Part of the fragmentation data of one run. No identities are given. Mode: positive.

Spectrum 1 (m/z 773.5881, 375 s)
80.0556 : 3, 86.0971 : 10, 89.0612 : 5, 102.0692 : 5, 117.0913 : 6, 124.0824 : 5, 125.0016 : 5, 133.0874 : 3, 146.0958 : 4, 168.1095 : 4
184.0734 : 100, 185.0770 : 9, 203.1461 : 5, 219.1745 : 57, 220.1783 : 10, 773.5873 : 39

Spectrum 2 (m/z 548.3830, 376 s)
75.1005 : 47, 84.0121 : 5, 89.0019 : 6, 89.0070 : 38, 89.0363 : 6, 95.0868 : 7, 97.1025 : 6, 115.0223 : 18, 127.9229 : 5, 143.0162 : 100
144.0208 : 9, 161.0284 : 10, 327.2029 : 11, 329.2203 : 9, 350.0915 : 6, 452.0750 : 7, 456.1260 : 7

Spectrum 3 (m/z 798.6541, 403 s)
81.0713 : 8, 93.0708 : 4, 94.0664 : 3, 95.0869 : 4, 112.0880 : 3, 121.1028 : 7, 156.9638 : 13, 184.0732 : 15, 250.2565 : 6, 262.2529 : 100
263.2568 : 22, 280.2646 : 5, 301.2168 : 7, 451.2248 : 3, 453.2469 : 8, 475.2311 : 10, 600.5709 : 16, 601.5887 : 11, 602.6027 : 3, 618.5899 : 7
731.4587 : 68, 732.4626 : 29

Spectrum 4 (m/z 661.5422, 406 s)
80.0555 : 4, 81.0712 : 11, 85.0772 : 4, 85.1024 : 5, 87.0453 : 4, 89.0611 : 11, 95.0871 : 12, 102.0690 : 16, 109.1023 : 4, 117.0923 : 11
124.0825 : 6, 133.0867 : 8, 146.0949 : 5, 179.1435 : 25, 303.2730 : 12, 313.2786 : 7, 331.2264 : 5, 331.2631 : 100, 332.2669 : 27, 495.2741 : 5
551.3345 : 6, 661.5420 : 51

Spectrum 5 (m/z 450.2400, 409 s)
81.0713 : 3, 83.0501 : 4, 83.0868 : 5, 95.0868 : 5, 109.1023 : 6, 111.0455 : 14, 155.0703 : 100, 156.0749 : 4, 173.0812 : 24, 217.1076 : 17
315.1960 : 13, 389.1874 : 13, 433.2069 : 86, 434.2090 : 26

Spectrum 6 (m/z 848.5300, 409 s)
81.0712 : 7, 86.0971 : 33, 87.0455 : 6, 91.0586 : 10, 117.0927 : 5, 146.9819 : 100, 172.0987 : 5, 285.0136 : 7, 299.0641 : 12, 355.0757 : 27
359.0341 : 10, 371.1054 : 6, 429.0931 : 7, 582.9204 : 4, 597.4891 : 29, 598.4979 : 15, 711.7543 : 5, 721.4915 : 27, 761.4006 : 5, 780.5521 : 62
781.5565 : 31

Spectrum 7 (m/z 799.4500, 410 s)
81.0709 : 5, 87.0454 : 4, 95.0867 : 4, 109.1021 : 4, 156.9640 : 23, 184.0733 : 35, 262.2527 : 44, 263.2590 : 6, 300.1103 : 3, 301.2152 : 7
325.2170 : 5, 453.2432 : 5, 460.7595 : 4, 475.2190 : 19, 555.4741 : 3, 562.0616 : 3, 601.5872 : 5, 618.5928 : 4, 731.4588 : 100, 732.4623 : 61
733.4814 : 11, 756.4410 : 3

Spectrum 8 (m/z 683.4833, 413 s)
81.0710 : 4, 89.0608 : 4, 90.9781 : 13, 91.0580 : 30, 102.0687 : 3, 117.0919 : 5, 124.0831 : 3, 167.0578 : 16, 225.0457 : 6, 239.0993 : 13
240.0995 : 4, 285.0135 : 5, 299.0658 : 5, 355.0747 : 5, 359.0279 : 31, 360.0348 : 4, 418.9982 : 3, 429.0970 : 12, 573.4941 : 4, 615.4968 : 100
616.4990 : 60, 617.5176 : 11

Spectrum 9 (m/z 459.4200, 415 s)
76.1258 : 2, 80.4773 : 2, 83.1747 : 2, 83.6647 : 2, 91.4897 : 2, 109.1024 : 3, 429.8970 : 4, 459.4197 : 100

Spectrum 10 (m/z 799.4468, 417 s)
156.9644 : 19, 184.0736 : 31, 196.9972 : 4, 262.2574 : 12, 301.2165 : 11, 309.3733 : 3, 325.2170 : 4, 429.2484 : 3, 453.2446 : 9, 475.2295 : 14
731.4594 : 100, 732.4636 : 51, 733.4827 : 13

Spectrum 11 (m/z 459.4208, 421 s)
95.0867 : 4, 109.1028 : 2, 120.9896 : 3, 269.3377 : 2, 272.1522 : 2, 459.4190 : 100

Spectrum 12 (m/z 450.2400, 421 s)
81.0713 : 4, 83.0866 : 5, 89.0609 : 4, 97.1022 : 4, 109.1028 : 3, 111.0455 : 12, 155.0703 : 100, 156.0760 : 11, 173.0809 : 23, 217.1103 : 13
315.1951 : 5, 389.1875 : 12, 390.1887 : 3, 410.4447 : 11, 433.2068 : 83, 434.2098 : 23

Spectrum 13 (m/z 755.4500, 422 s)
80.0558 : 15, 87.0454 : 11, 89.0609 : 5, 102.0692 : 15, 117.0913 : 24, 124.0808 : 24, 124.9382 : 9, 133.0875 : 12, 146.0956 : 17, 156.9637 : 28
168.1086 : 9, 175.1352 : 10, 184.0737 : 18, 190.1224 : 12, 196.9971 : 5, 233.1779 : 9, 325.2111 : 30, 326.2185 : 9, 453.2459 : 13, 475.2221 : 31
476.2323 : 5, 755.4598 : 100

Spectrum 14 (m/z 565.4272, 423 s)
83.0864 : 3, 90.9773 : 34, 95.0868 : 3, 109.1022 : 4, 158.9641 : 40, 207.7990 : 3, 226.9516 : 66, 240.7402 : 3, 264.2748 : 3, 281.2981 : 10
282.2788 : 26, 309.3304 : 5, 310.3157 : 19, 362.9328 : 5, 565.4254 : 100

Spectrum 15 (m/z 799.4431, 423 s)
117.0923 : 3, 124.9391 : 3, 156.9663 : 23, 184.0763 : 26, 262.2578 : 9, 301.2159 : 11, 325.2172 : 10, 451.2278 : 8, 453.2477 : 11, 475.1689 : 4
475.2314 : 15, 731.4605 : 100, 732.4632 : 60, 733.4832 : 13

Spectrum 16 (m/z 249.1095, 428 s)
79.0551 : 17, 81.0710 : 28, 87.0453 : 27, 98.9668 : 14, 99.0931 : 15, 110.0725 : 20, 124.0879 : 24, 136.0896 : 13, 137.0847 : 17, 161.0840 : 77
162.0882 : 18, 179.0937 : 23, 194.1796 : 17, 249.1126 : 100

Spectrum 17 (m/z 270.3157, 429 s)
87.0455 : 10, 95.0868 : 3, 108.8846 : 1, 135.0036 : 2, 162.9994 : 5, 186.2244 : 8, 203.0678 : 2, 237.1879 : 2, 270.3153 : 100

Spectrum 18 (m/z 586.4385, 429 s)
250.0673 : 4, 282.1656 : 4, 306.1251 : 17, 307.1339 : 4, 362.1877 : 34, 363.1915 : 8, 418.2501 : 51, 419.2527 : 13, 474.2493 : 4, 474.3133 : 100
475.3167 : 38, 476.3293 : 4, 530.3762 : 47, 531.3801 : 23, 586.4374 : 18

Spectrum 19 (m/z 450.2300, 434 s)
83.0863 : 3, 87.0454 : 3, 95.0868 : 11, 111.0458 : 14, 129.0561 : 3, 145.1248 : 4, 155.0704 : 100, 156.0756 : 11, 156.9500 : 3, 173.0835 : 19
217.1105 : 21, 315.1960 : 11, 389.1882 : 5, 389.8846 : 3, 433.2067 : 91, 434.2108 : 29

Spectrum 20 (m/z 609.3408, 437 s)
76.9913 : 54, 81.0709 : 100, 83.0873 : 68, 149.8154 : 66, 285.8688 : 62, 310.0096 : 64

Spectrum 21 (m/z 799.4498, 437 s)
156.9635 : 18, 184.0734 : 23, 196.9973 : 3, 301.2163 : 8, 325.2163 : 3, 429.2433 : 4, 451.2284 : 8, 453.2464 : 11, 475.2206 : 14, 731.4587 : 100
732.4619 : 49, 733.4823 : 11

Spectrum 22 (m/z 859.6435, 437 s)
80.0556 : 6, 87.0452 : 4, 89.0608 : 6, 102.0683 : 5, 117.0923 : 16, 198.9749 : 5, 444.7104 : 4, 447.3550 : 4, 463.2708 : 5, 620.0773 : 5
859.6405 : 100

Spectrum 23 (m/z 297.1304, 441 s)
81.0710 : 4, 87.0452 : 5, 90.9781 : 13, 95.0868 : 5, 109.1028 : 3, 135.0041 : 5, 162.9978 : 75, 173.1009 : 7, 184.8916 : 10, 186.2238 : 8
231.1005 : 4, 251.1284 : 3, 297.1306 : 100

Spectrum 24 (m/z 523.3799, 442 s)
81.0711 : 4, 83.0873 : 3, 90.9778 : 3, 97.1022 : 4, 99.0006 : 3, 184.8914 : 4, 243.9935 : 3, 332.9388 : 3, 381.3362 : 16, 460.8955 : 3
507.5217 : 4, 523.3784 : 100

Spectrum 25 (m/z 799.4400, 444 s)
87.0453 : 3, 117.0920 : 5, 156.9640 : 22, 184.0763 : 26, 196.9972 : 5, 301.2160 : 13, 325.2145 : 9, 451.2227 : 4, 453.2441 : 4, 475.2285 : 13
476.2328 : 3, 731.4584 : 100, 732.4617 : 47, 733.4694 : 19

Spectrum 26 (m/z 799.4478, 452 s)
87.0454 : 3, 156.9539 : 4, 156.9663 : 15, 184.0736 : 25, 196.9979 : 3, 301.2160 : 16, 325.2158 : 5, 451.2249 : 5, 453.2443 : 5, 475.2277 : 14
476.2305 : 5, 731.4598 : 100, 732.4618 : 54, 733.4874 : 10

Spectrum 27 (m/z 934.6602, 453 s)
731.4583 : 24, 732.4775 : 12, 866.6688 : 100, 867.6713 : 69, 868.6957 : 12

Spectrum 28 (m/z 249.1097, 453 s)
81.0710 : 31, 85.0770 : 15, 87.0454 : 52, 90.9778 : 15, 124.0883 : 13, 137.0837 : 29, 151.1327 : 15, 161.0831 : 30, 163.0991 : 17, 165.1159 : 13
179.0937 : 16, 249.1130 : 100

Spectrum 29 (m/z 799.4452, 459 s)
102.0688 : 3, 117.0921 : 4, 156.9637 : 19, 184.0760 : 22, 301.2166 : 11, 325.2169 : 4, 451.2260 : 3, 453.2459 : 7, 454.2447 : 3, 475.2277 : 11
731.4587 : 100, 732.4635 : 51, 733.4694 : 13

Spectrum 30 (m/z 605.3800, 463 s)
87.0454 : 9, 177.1299 : 20, 178.1329 : 3, 207.1044 : 10, 263.1682 : 10, 537.3944 : 100, 538.3978 : 49, 539.4064 : 10

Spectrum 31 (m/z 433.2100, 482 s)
83.0505 : 6, 90.9779 : 6, 111.0443 : 15, 127.0768 : 3, 129.0557 : 3, 155.0702 : 100, 156.0761 : 11, 173.0833 : 24, 217.1073 : 13, 389.1870 : 8
433.2066 : 41

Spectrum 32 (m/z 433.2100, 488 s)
83.0502 : 3, 90.9781 : 6, 111.0445 : 17, 155.0702 : 100, 156.0739 : 12, 173.0809 : 16, 217.1071 : 16, 220.9370 : 4, 389.1872 : 8, 433.2060 : 40

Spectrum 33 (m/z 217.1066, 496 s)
83.0502 : 6, 86.0613 : 5, 87.0456 : 19, 101.0611 : 11, 111.0457 : 32, 129.0561 : 17, 155.0724 : 63, 156.0749 : 8, 157.0275 : 6, 158.0315 : 5
158.0832 : 34, 172.0985 : 6, 172.9544 : 4, 173.0808 : 31, 176.9358 : 3, 176.9731 : 4, 190.9553 : 4, 193.9496 : 4, 194.9436 : 100, 195.9466 : 13
212.9564 : 6, 217.1096 : 68

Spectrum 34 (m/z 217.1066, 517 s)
83.0504 : 5, 84.9609 : 3, 86.0614 : 5, 87.0454 : 14, 101.0612 : 9, 111.0443 : 27, 129.0562 : 9, 155.0702 : 60, 156.0751 : 4, 157.0283 : 29
158.0833 : 26, 172.0996 : 4, 173.0834 : 33, 176.9352 : 3, 193.9498 : 9, 194.9436 : 100, 195.9465 : 12, 199.0993 : 4, 212.9571 : 12, 217.1060 : 63

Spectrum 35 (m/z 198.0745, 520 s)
84.9608 : 3, 88.9699 : 8, 100.0762 : 15, 114.9728 : 6, 125.0042 : 13, 125.9627 : 9, 128.9509 : 48, 130.0864 : 100, 131.0915 : 7, 135.9459 : 14
140.0706 : 33, 146.9633 : 43, 153.9560 : 11, 158.0044 : 6, 158.9615 : 16, 174.9848 : 16, 176.0154 : 3, 176.9745 : 7, 194.9436 : 20, 198.0772 : 7

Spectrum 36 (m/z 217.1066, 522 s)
83.0507 : 11, 83.0867 : 4, 86.0613 : 9, 87.0455 : 15, 101.0614 : 13, 111.0443 : 22, 129.0561 : 5, 155.0703 : 71, 156.0753 : 4, 157.0262 : 21
158.0309 : 8, 158.0814 : 25, 172.9544 : 4, 173.0809 : 34, 193.9500 : 9, 194.9435 : 100, 195.9459 : 11, 199.0986 : 4, 212.9574 : 14, 217.1062 : 64

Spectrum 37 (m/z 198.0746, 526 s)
84.9611 : 3, 88.9698 : 11, 100.0761 : 21, 106.9932 : 9, 114.9728 : 8, 125.0043 : 22, 125.9628 : 12, 128.9509 : 82, 130.0864 : 100, 135.9458 : 23
140.0724 : 47, 144.9669 : 3, 146.9613 : 58, 151.0603 : 4, 153.9561 : 21, 158.0047 : 9, 158.9637 : 32, 174.9873 : 21, 176.0149 : 3, 176.9742 : 11
194.9437 : 22, 198.0780 : 13

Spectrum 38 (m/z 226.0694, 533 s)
80.0357 : 4, 86.0612 : 5, 90.9772 : 66, 128.9522 : 4, 146.9625 : 5, 155.0595 : 19, 155.9769 : 8, 158.0813 : 100, 159.0865 : 8, 160.0985 : 6
163.9402 : 25, 165.0424 : 25, 170.0810 : 36, 180.0666 : 9, 181.9532 : 21, 184.9721 : 7, 186.9574 : 6, 192.0682 : 3, 203.9409 : 13, 208.0638 : 19
208.9463 : 5

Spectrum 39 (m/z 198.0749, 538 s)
88.9700 : 12, 100.0760 : 22, 106.9929 : 4, 114.9731 : 17, 125.0042 : 22, 125.9617 : 8, 128.9510 : 79, 130.0864 : 100, 131.0915 : 11, 135.9453 : 27
140.0708 : 61, 141.0755 : 5, 146.9613 : 67, 153.9558 : 20, 158.0036 : 7, 158.9616 : 34, 174.9852 : 22, 176.0157 : 10, 176.9742 : 13, 179.0556 : 5
194.9433 : 19, 198.0780 : 13

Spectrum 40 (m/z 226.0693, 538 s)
86.0615 : 9, 90.9772 : 33, 155.0590 : 5, 158.0812 : 100, 159.0866 : 11, 163.9426 : 14, 165.0443 : 11, 170.0811 : 19, 180.0673 : 8, 181.9533 : 9
203.9408 : 8, 208.0634 : 11, 226.0724 : 3

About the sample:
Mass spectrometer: Q-Exactive
Method: Q-Exactive LC-MS/MS
Run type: blank
Study: 3D-Maize I
Tags: Maize, Metabolomics, LC-MS/MS
Repository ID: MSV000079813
